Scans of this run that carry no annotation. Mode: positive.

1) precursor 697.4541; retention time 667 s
215.0444 78
253.0859 62
279.1508 70
279.2012 83
284.2772 69
296.1768 44
297.1998 60
309.1376 63
324.1335 45
325.1966 41
337.2715 80
348.2368 49
353.2488 81
411.3908 73
415.2238 75
440.2263 59
459.4048 52
477.2498 50
519.3754 39
561.4885 45
575.5068 98
576.5107 78
583.3265 44
592.4041 59
597.4899 234
618.2536 82
639.3840 44
639.4942 999
640.5105 341
641.3163 59
641.5073 144
693.4006 46
694.5123 47
694.5439 41
695.5027 58
695.5835 50

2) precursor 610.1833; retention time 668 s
184.0359 46
207.0305 50
221.0909 64
225.0410 66
239.0951 386
240.0933 148
247.2043 56
261.1429 55
266.9994 107
268.9773 105
279.1623 87
281.0517 229
283.0342 107
285.0082 271
286.0078 129
289.2252 63
299.0610 603
300.0592 125
301.0649 74
303.0166 70
344.9727 110
355.0699 999
356.0726 295
357.0650 135
359.0256 72
361.3052 49
362.9975 68
373.0742 106
374.0828 49
400.9825 136
415.0389 128
415.0967 51
416.0371 121
418.9978 150
419.9979 65
421.0007 70

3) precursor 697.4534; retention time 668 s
177.1139 64
207.1420 62
227.1429 60
233.1779 33
253.1985 38
261.1905 53
279.0806 50
284.1983 35
325.1937 46
331.1744 39
350.2414 39
359.2513 52
380.2448 57
384.3699 37
406.2881 55
414.3014 37
431.2731 37
439.8072 53
480.3596 34
519.3642 37
574.4957 42
575.5118 118
576.4901 33
592.2203 44
597.5010 207
598.4835 84
598.5228 53
623.3990 33
639.4960 999
640.4991 335
641.5038 53
641.5198 62
653.6121 53
664.6348 44
694.4285 43
695.4881 72

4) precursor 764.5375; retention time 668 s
184.0752 149
221.0842 108
225.0406 84
239.0992 66
283.0469 79
299.0598 71
301.0600 73
342.0230 88
343.0166 63
357.0689 72
361.0251 84
415.0378 64
417.0350 170
418.0373 82
424.2676 130
431.0882 67
439.2307 68
442.2974 84
453.2159 96
496.3309 91
579.3621 630
580.3652 298
599.4987 149
603.5333 98
621.4810 342
622.4860 78
625.5070 80
639.4892 194
640.4966 105
705.4956 999
706.5075 444
706.5693 88
707.5043 164
719.4680 117
762.5112 73
762.5457 61

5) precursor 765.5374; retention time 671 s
184.0695 69
229.1531 33
299.0590 41
327.0831 65
336.0550 32
357.0592 58
361.0298 34
362.0139 33
380.2468 39
409.2082 36
453.2206 233
454.2104 92
579.3580 739
580.3580 287
581.3702 72
599.4990 216
600.5092 90
603.5450 32
620.4083 33
621.4819 126
622.4834 149
623.4836 80
624.4969 42
625.5204 60
705.4980 999
706.5022 657
707.5109 263
708.5035 45
720.4574 72
723.4860 55
727.4943 220
728.4899 128
763.4808 63
763.5179 71
763.5605 43
765.5408 223

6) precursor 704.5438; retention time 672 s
190.1244 139
217.1253 70
245.1180 284
246.1212 55
258.1461 46
262.1469 60
263.1257 112
276.1623 117
281.1365 65
286.1445 736
287.1490 144
304.1547 785
305.1569 134
322.1647 999
323.1668 201
324.1732 74
327.0800 186
332.1491 98
350.1591 627
351.1692 153
434.2872 553
435.2971 180
453.2181 564
454.2200 207
462.2859 646
463.2873 171
480.2970 183
546.4201 110
561.4906 225
562.4910 87
574.4100 79
579.3578 837
580.3642 412
581.3730 100
591.3926 59
592.4269 70

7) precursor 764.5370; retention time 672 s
184.0732 60
235.0921 36
263.2383 36
299.0692 45
301.0585 70
327.0862 131
342.7230 43
351.2206 38
356.0763 42
359.0232 36
360.0318 71
361.0352 47
453.2099 168
467.3004 62
496.3311 92
564.3890 36
565.3452 36
579.3578 497
580.3617 197
599.5001 56
600.4996 90
603.5352 97
621.4889 174
622.4868 102
625.5077 50
626.5136 41
705.5025 999
706.4985 465
707.5067 95
719.4623 126
720.4683 41
723.4846 38
724.4991 41
727.4820 177
762.4989 91
762.5458 38

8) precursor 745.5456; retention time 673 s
184.0705 89
184.1228 168
191.9823 86
199.1407 99
265.2505 198
269.0995 134
285.2179 96
287.9771 109
325.2904 186
361.2049 110
377.2480 109
389.2498 158
398.2615 102
447.2545 120
453.2242 104
465.2955 92
479.3443 129
495.3405 139
497.3294 89
570.4836 102
576.5492 92
587.5497 110
598.2794 115
601.4972 137
603.5399 846
604.5375 142
605.5320 110
670.3345 125
687.6105 87
698.4747 101
705.4996 97
728.5043 91
741.4897 295
742.4993 260
743.5126 236
745.5384 999

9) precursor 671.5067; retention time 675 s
232.1947 254
281.1710 528
297.2778 999
298.2513 193
298.2817 283
303.2390 245
310.2256 237
313.2778 315
331.2128 650
368.2303 228
371.2393 179
393.3181 185
429.2871 349
433.3225 231
447.3004 173
448.2856 263
454.2468 188
487.3773 289
502.2836 243
506.2053 205
545.3676 401
546.3622 211
548.4335 294
575.5099 335
575.5447 254
601.5330 251
603.4036 193
607.0599 170
615.4966 173
617.4857 176
619.4231 289
646.9346 173
667.7965 199
669.4268 306
669.5928 332
669.9274 170

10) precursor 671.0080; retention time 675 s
205.1114 195
240.1488 202
281.0562 259
281.1814 221
297.2790 999
322.2028 195
331.2101 650
355.3217 186
371.2281 221
389.2675 275
389.3499 224
390.2541 279
401.3065 253
487.3235 359
488.3287 202
503.3006 230
505.3475 291
506.3425 304
513.3177 259
553.4222 230
553.5464 230
565.9592 202
575.5032 253
598.4457 218
602.4849 259
611.5181 359
628.4907 208
645.2061 208
652.4300 391
661.4473 237
667.7697 403
668.1227 563
668.4596 352
668.5740 192
669.3040 221
669.4262 573

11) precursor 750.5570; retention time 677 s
189.1663 125
219.1975 169
233.1102 122
263.2306 157
263.9858 116
269.2440 89
291.1904 130
294.1673 104
349.1297 87
365.2289 136
367.2723 161
377.3059 89
399.3074 124
438.3466 127
453.2257 157
461.3218 89
463.3559 102
505.2507 146
549.3038 113
579.3558 860
580.3670 143
581.3630 96
581.4502 142
611.5284 112
654.4803 124
704.4899 107
705.5085 999
706.4996 475
707.5125 102
709.3756 365
713.4639 96
746.4755 142
747.0394 206
747.4641 157
747.5953 246
748.5965 173

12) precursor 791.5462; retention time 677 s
184.0709 172
263.2356 73
276.0889 58
279.2767 94
341.0237 62
360.0295 92
415.0337 61
423.3575 58
505.3357 80
533.0135 58
575.5018 999
576.4932 232
577.5070 200
579.3616 119
580.3506 68
585.5024 84
594.3986 91
601.5201 87
607.4677 54
649.5054 64
705.5028 120
706.5048 100
707.5202 78
727.4849 206
728.4669 63
728.5103 168
729.5162 143
730.5380 77
730.5652 91
731.4366 64
731.5739 62
755.4294 60
787.6940 72
788.5165 100
788.5941 61
789.5436 119

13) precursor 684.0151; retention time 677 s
264.1945 169
301.2068 163
307.2596 202
323.2925 646
327.1701 305
329.1890 208
341.2011 196
355.2253 199
363.3219 214
378.2527 175
389.2158 202
495.2635 196
497.2766 187
505.3300 208
515.0065 238
525.3845 365
551.3300 483
551.4005 278
552.3318 649
553.3480 187
561.3450 199
562.3533 305
567.4651 202
569.3444 272
607.3845 999
608.3972 984
609.3911 456
615.5986 275
619.5282 290
641.4629 172
663.4478 398
663.4861 199
664.4590 830
664.9973 305
665.4485 287
666.4712 426

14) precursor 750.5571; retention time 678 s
287.1386 86
318.2115 77
423.2056 81
423.3277 142
453.2158 88
483.0351 86
496.2741 137
522.3578 77
551.3199 108
552.3302 203
579.3677 213
580.3602 199
581.3738 159
605.5402 88
607.4017 131
620.5576 89
630.3082 78
678.4503 101
685.4294 96
685.4625 84
686.4306 106
687.4197 101
705.4978 999
706.4984 221
707.5117 107
708.5076 88
709.3965 98
709.5012 113
710.3961 143
719.0142 87
746.4652 89
746.5970 78
747.4595 128
747.5393 133
748.5688 140
750.5552 112

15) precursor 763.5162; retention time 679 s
184.0712 66
185.0957 40
269.1197 37
300.0659 34
327.0946 41
328.0860 56
453.2152 200
495.2675 60
551.3091 32
552.3281 47
579.3580 562
580.3675 104
599.5062 114
600.5194 43
606.2591 33
607.3995 79
621.4807 250
622.4713 52
623.5115 53
644.5197 42
664.3071 99
665.3281 54
675.9512 35
680.4316 33
698.3179 33
703.3338 39
705.4993 999
706.5095 464
707.5107 54
719.4635 84
724.4934 39
731.5532 40
760.5718 39
761.0468 32
761.9603 60
763.5149 47

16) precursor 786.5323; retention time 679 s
184.0732 999
184.1194 40
185.0792 113
221.2227 48
242.2061 40
297.2814 38
402.1268 40
417.0411 40
439.2180 88
495.2693 442
496.2635 147
503.4888 40
551.3256 775
552.3301 257
553.3390 92
575.4976 433
576.5109 66
576.5437 58
580.3945 46
605.5495 43
607.3900 834
608.3962 305
608.7863 39
609.4137 98
663.4483 213
664.4680 236
665.4630 47
705.4918 71
727.4802 390
728.4833 290
728.5403 57
729.4797 83
784.5209 98
784.5902 40
784.6590 58
786.5327 64

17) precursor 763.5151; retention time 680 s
184.0775 185
185.0800 144
301.2121 75
331.2010 91
380.2390 100
439.2056 77
453.2170 174
453.3199 75
454.2230 108
495.2603 122
551.3328 106
579.3676 540
580.3561 264
581.3672 107
594.2136 83
600.5272 106
606.9191 90
607.3941 220
608.2653 81
608.3879 122
609.3964 82
621.4752 200
622.4822 145
648.2789 242
663.4467 137
664.3190 862
664.4042 127
665.3172 165
696.3046 165
697.3234 89
705.5037 999
706.5048 396
707.5128 77
719.3711 149
761.0362 78
761.5455 164

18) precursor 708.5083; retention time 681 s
327.0768 73
383.1321 31
419.4018 44
425.3122 38
440.2240 59
453.2204 171
454.2345 31
495.2656 313
496.2686 212
545.4873 35
551.3278 999
552.3340 232
553.3426 70
554.3263 34
565.3439 43
579.3534 315
580.3607 146
581.3719 36
591.3401 41
607.3864 766
608.4017 180
609.3843 75
610.4069 37
647.4233 65
648.4130 33
663.3125 34
663.4579 339
664.4548 107
686.4269 46
687.4461 76
688.4410 42
688.4804 32
690.9675 39
704.3375 52
705.4877 279
706.5048 225

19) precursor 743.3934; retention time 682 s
308.2924 31
325.3011 22
389.2616 25
447.3000 30
458.2740 21
463.2793 24
495.2667 36
496.2807 32
551.3322 127
552.3347 38
563.3719 31
599.4716 38
599.5055 56
600.5060 49
603.5367 35
607.3972 89
647.5222 26
674.4648 21
685.4341 999
686.4382 296
687.4431 80
703.4508 30
727.5663 23
739.7339 22
740.4863 21
741.5004 107
741.5565 20

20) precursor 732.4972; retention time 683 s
225.0408 37
284.9661 29
315.3059 25
335.2209 30
433.2873 29
474.7799 32
495.2574 62
495.2887 56
496.4072 26
551.3258 131
552.3376 66
553.3337 39
561.3595 27
595.4484 25
604.3838 23
607.4026 130
610.4060 22
643.3728 23
647.4205 92
663.4489 61
664.3504 34
664.3878 34
666.3097 40
687.4440 150
688.4385 110
689.4328 31
691.0546 26
692.9085 26
705.5131 27
721.3747 29
722.3837 41
727.4822 30
728.4854 687
729.4890 999
730.5114 171
732.4939 38

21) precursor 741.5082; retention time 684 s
176.9921 62
177.1740 50
230.2180 59
236.1505 39
263.1743 51
265.2519 47
269.2538 73
309.2740 57
325.3066 139
326.3097 62
330.1371 47
431.2863 48
447.2997 47
461.3098 79
487.3217 41
505.3402 109
551.3340 53
565.3940 55
575.4919 38
577.4063 45
577.5338 61
580.3575 46
599.5004 441
600.4961 172
601.4908 46
603.5391 62
665.4327 40
685.4310 384
686.4409 136
710.5258 41
738.4932 76
738.5264 59
739.4265 52
739.4791 44
739.5613 119
741.5062 999

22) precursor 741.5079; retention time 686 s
245.2254 58
249.1900 34
263.2440 52
297.2227 38
299.0703 37
315.2296 41
325.3095 86
331.1816 34
335.2145 33
337.2793 43
421.2661 34
447.2972 33
463.2752 34
464.2768 35
485.3463 34
488.4169 33
535.9927 35
577.5116 46
582.4323 49
583.4409 37
599.4992 325
600.5081 152
601.5035 68
634.3867 34
656.5062 33
657.5303 37
683.4452 34
685.4590 86
686.4331 51
722.4553 39
737.5832 32
738.6436 41
739.0429 44
739.4802 37
739.5978 65
741.5033 999

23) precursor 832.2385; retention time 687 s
207.0307 70
221.0839 89
225.0427 180
226.0453 152
239.0958 436
240.0952 109
241.0948 72
268.0002 61
281.0526 145
282.0445 72
283.0347 76
285.0093 164
299.0592 610
300.0591 197
301.0576 97
327.0764 59
341.0165 118
344.9739 95
355.0715 999
356.0742 395
357.0695 280
359.0294 325
373.0814 109
375.0742 51
400.9737 53
415.0342 224
416.0425 118
417.0500 58
429.0873 211
431.0782 66
489.0509 83
503.1109 71
579.3545 51
580.3624 59
705.5009 117
706.5096 230

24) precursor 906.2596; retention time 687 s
221.0822 346
225.0430 337
236.1334 94
239.0957 373
240.0960 129
242.1032 110
245.0974 154
281.0522 347
286.0074 114
299.0635 681
300.0661 133
303.0145 159
341.0179 284
355.0681 999
356.0717 410
357.0727 118
359.0255 894
360.0269 143
360.0629 123
361.0209 134
390.1509 119
415.0324 140
416.0374 128
429.0900 456
430.0899 243
431.0849 238
447.0926 141
468.2516 94
489.0544 335
503.1127 133
727.4772 136
728.4835 179
746.9955 125
843.5916 169
903.6024 367
904.6099 138

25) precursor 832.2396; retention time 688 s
225.0405 183
239.0967 401
241.0888 75
281.0531 166
283.0400 56
285.0063 49
299.0623 631
300.0591 101
301.0609 56
341.0233 154
342.0305 57
343.0284 55
355.0670 999
356.0700 289
357.0668 250
358.0718 65
359.0271 302
360.0288 99
361.0300 54
373.0875 86
400.9907 96
401.9793 63
415.0365 368
416.0372 149
418.9916 95
429.0925 160
431.0791 67
477.0127 50
489.0595 55
503.1102 75
504.1119 58
534.9855 48
705.4994 123
706.4931 127
707.6353 62
829.6154 65

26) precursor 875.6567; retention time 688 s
171.1584 105
173.0757 76
174.0853 90
197.0777 86
201.1088 95
217.1111 97
233.1762 70
239.0707 68
267.0796 99
279.2318 72
279.9549 67
280.0648 88
288.9956 102
313.0878 129
314.0931 127
409.3586 70
460.2925 79
520.3247 67
549.0107 82
553.9979 72
575.4068 68
590.4012 84
596.3384 92
601.5230 80
623.5057 75
636.3513 87
686.4597 76
705.5145 95
711.5339 67
727.4881 121
728.4747 85
805.4214 68
815.0600 70
873.0759 75
873.6351 353
875.6584 999

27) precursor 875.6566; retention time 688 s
173.0800 235
173.1305 115
177.0878 124
184.0691 80
196.1264 104
215.1642 74
263.0246 92
263.1969 88
276.9607 78
313.0995 75
318.2051 88
345.2033 125
504.3451 141
537.1660 78
592.3733 75
593.2782 74
602.5090 96
619.5326 87
646.5703 74
705.4803 74
707.5209 86
727.4703 133
735.5413 74
762.5104 80
763.5414 126
764.5343 86
806.5466 107
807.5718 118
871.6376 119
871.7302 96
872.7598 86
873.0760 145
873.1575 74
873.6404 306
873.7184 130
875.6521 999

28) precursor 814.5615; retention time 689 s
236.0280 999
249.0679 167
257.2533 195
265.2563 134
294.0633 134
297.2797 273
331.2362 141
367.1801 128
390.2468 149
415.2159 141
416.2101 130
463.2833 169
505.3323 225
519.3499 132
575.5057 252
597.4984 180
601.5379 291
603.5518 173
606.2439 158
617.4111 162
629.5342 162
674.5607 158
696.4530 279
697.4636 162
705.4904 332
706.5021 382
727.4664 175
728.4832 238
757.7366 139
758.5391 141
767.5691 137
780.5471 143
798.3899 160
799.3932 163
809.2809 160
812.5909 188

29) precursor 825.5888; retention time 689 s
219.0185 97
236.0272 999
239.0965 92
277.2123 87
312.2041 113
386.2281 81
398.3301 100
399.1810 86
415.0292 75
439.2360 106
453.2348 191
477.3147 448
478.3294 105
481.3281 112
546.5289 87
549.2995 98
563.3611 70
569.4970 86
579.3561 327
590.4974 86
590.5406 112
611.4915 98
612.4996 77
612.5350 69
661.2953 102
687.4823 77
705.5014 504
706.4908 287
715.3914 72
719.3968 79
734.4072 131
751.4775 76
759.4127 79
763.0439 79
769.4897 79
825.5769 95

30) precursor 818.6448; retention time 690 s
236.0411 57
286.0068 59
312.0797 71
331.1980 78
370.1408 93
390.2689 86
393.2199 79
448.2523 57
453.2603 58
454.2231 84
479.9642 59
494.3572 91
504.4221 56
550.4154 56
552.4745 56
576.3858 96
579.3561 129
580.3553 57
605.5468 188
660.5331 70
662.5446 161
663.5383 104
676.3823 76
687.1718 100
705.4967 387
706.5020 422
707.5156 77
708.5284 73
748.4694 87
750.6165 59
799.3605 66
801.4391 72
815.0408 71
815.4127 77
816.5487 102
818.6519 999

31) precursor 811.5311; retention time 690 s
218.0157 93
221.0509 67
236.0282 999
237.0296 90
265.0722 204
275.0486 65
307.1109 86
307.2624 70
311.0760 69
327.2197 84
351.2795 90
467.2485 85
505.4314 63
511.3617 77
575.5054 548
595.3721 86
597.4863 310
598.5125 119
601.5282 85
605.5581 84
615.5703 65
624.4980 79
643.4522 74
658.6332 66
679.3181 89
695.4734 71
727.4911 253
728.4879 81
729.9753 69
792.7037 88
797.1596 67
797.3903 117
808.6527 77
809.1055 85
809.5625 75
809.6143 154

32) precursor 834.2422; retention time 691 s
221.0823 160
225.0448 57
236.0272 81
239.0950 253
240.0965 195
268.9836 81
281.0480 168
285.0125 105
286.0103 64
299.0598 499
300.0626 123
301.0567 65
341.0135 57
343.0103 80
355.0706 999
356.0705 280
357.0677 163
359.0372 87
360.0292 101
373.0859 79
415.0417 107
416.0292 148
419.0045 63
419.9906 80
420.9951 77
429.0990 72
431.0859 97
489.0478 58
503.0991 62
505.1003 56
579.3570 85
705.5028 313
706.5189 118
831.6209 61
832.5076 144
832.5917 75

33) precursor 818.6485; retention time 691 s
194.1877 55
196.0791 81
236.1928 59
291.2147 65
293.0724 70
297.2736 89
314.1469 62
337.1572 55
339.2964 69
378.2047 76
418.2462 85
482.2838 75
488.1767 69
534.3476 83
534.9777 61
550.4108 54
551.4131 59
576.5165 66
579.3644 107
583.0533 49
591.2172 50
601.5097 113
605.5596 158
606.5441 59
621.4134 49
662.5356 70
663.5679 49
687.5020 74
705.4998 195
706.5104 291
707.5067 148
708.1241 54
708.5386 49
762.5173 51
814.5712 105
818.6516 999

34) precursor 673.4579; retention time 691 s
209.1333 561
211.1474 356
217.1185 415
229.1562 420
250.1679 502
271.1129 327
287.2255 321
297.2769 748
331.2082 350
395.2943 345
402.3752 397
505.3552 193
546.3838 315
553.4224 426
599.4660 345
615.5148 678
615.5766 251
616.4825 292
618.5039 263
619.4658 315
671.4100 263
671.4803 456
671.5323 999

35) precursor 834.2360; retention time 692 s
225.0429 246
226.0588 143
236.0270 164
239.0970 407
240.0894 130
258.0135 128
268.9887 138
281.0501 443
299.0595 250
300.0583 128
301.0526 120
326.9547 144
343.0143 116
344.9724 147
355.0712 999
356.0666 224
357.0646 244
359.0292 422
360.0311 113
415.0347 239
416.0403 204
418.9883 118
429.0796 147
579.3588 141
597.4782 163
615.4944 123
615.5419 122
623.4963 189
705.4957 466
706.5068 258
706.6385 257
707.4921 151
831.5928 313
832.5157 264
832.6037 232
832.6503 151

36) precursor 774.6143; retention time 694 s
189.0189 62
200.9471 35
207.2108 28
215.0389 33
295.2607 49
299.0548 32
304.2600 31
329.2056 58
337.1433 33
342.3419 54
396.3302 35
461.2037 50
482.2820 45
527.0918 28
579.3550 83
591.4904 44
600.4392 30
609.4341 30
641.5231 55
674.5498 34
679.4570 32
705.4979 42
706.6307 999
707.3621 38
707.6308 571
708.6438 184
708.9523 30
728.4872 31
728.6190 42
729.6172 69
730.4747 44
745.8337 30
758.5353 42
766.4179 39
772.5004 28
772.5689 43

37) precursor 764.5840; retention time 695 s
234.1589 46
438.3111 43
453.2183 298
453.4364 40
454.2133 50
494.3421 74
503.3201 41
576.4083 42
579.3602 507
580.3551 172
581.3633 51
599.5016 123
603.5472 53
606.4781 61
607.4855 57
621.4759 115
622.4957 46
625.5099 57
641.5189 63
643.5403 43
650.4669 103
651.4628 116
705.5018 999
706.5031 453
706.6279 844
707.5169 80
707.6321 554
707.6896 41
708.5073 67
708.6583 61
727.4882 251
728.4965 53
748.5986 49
760.7557 41
761.5585 43
762.5887 299

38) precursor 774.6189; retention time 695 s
183.1560 32
297.0809 21
301.2053 24
319.2769 22
324.2972 24
360.1004 27
412.9752 29
417.4261 28
466.3137 35
470.2662 22
527.3488 23
533.3399 32
555.3362 29
579.3520 47
590.5289 22
622.4545 22
636.3598 30
641.5042 88
643.5110 42
650.4608 35
666.6832 20
693.9785 21
698.5352 30
704.3747 29
706.6318 999
707.6334 494
708.4349 29
708.6409 136
709.6369 46
728.5988 24
731.6171 31
739.4395 22
743.5822 21
746.5370 40
772.5681 26

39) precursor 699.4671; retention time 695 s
197.1547 90
275.1513 84
277.2083 65
318.2169 132
341.0111 94
352.2505 46
355.0685 84
375.2665 93
387.2364 87
407.2979 62
408.3090 98
436.0665 57
439.2146 125
446.2848 74
451.2279 68
507.9692 167
514.3384 68
533.3864 46
552.3416 87
561.4802 170
563.4908 88
576.5104 350
595.9763 82
598.4797 194
641.5163 999
641.5864 57
642.5118 99
643.5236 51
648.4905 42
683.5276 56
685.5248 46
696.4824 88
697.6225 178
699.4584 260

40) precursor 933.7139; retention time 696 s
208.1799 57
217.1041 48
227.1440 74
230.1894 62
281.2429 60
283.0765 64
283.2622 74
287.9751 57
323.1113 58
325.0902 60
326.2070 64
368.1498 55
491.0747 58
495.4252 52
575.4125 64
602.5179 57
615.5117 54
616.5093 52
618.4960 48
620.4345 68
633.4926 48
637.4917 78
641.4940 63
650.3587 51
706.6266 91
707.6348 133
719.4542 76
727.4839 60
766.3100 51
767.7651 64
833.5317 70
930.1414 56
930.6825 77
930.7514 56
931.7061 143
933.7156 999

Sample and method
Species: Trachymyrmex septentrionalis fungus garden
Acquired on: maXis
Run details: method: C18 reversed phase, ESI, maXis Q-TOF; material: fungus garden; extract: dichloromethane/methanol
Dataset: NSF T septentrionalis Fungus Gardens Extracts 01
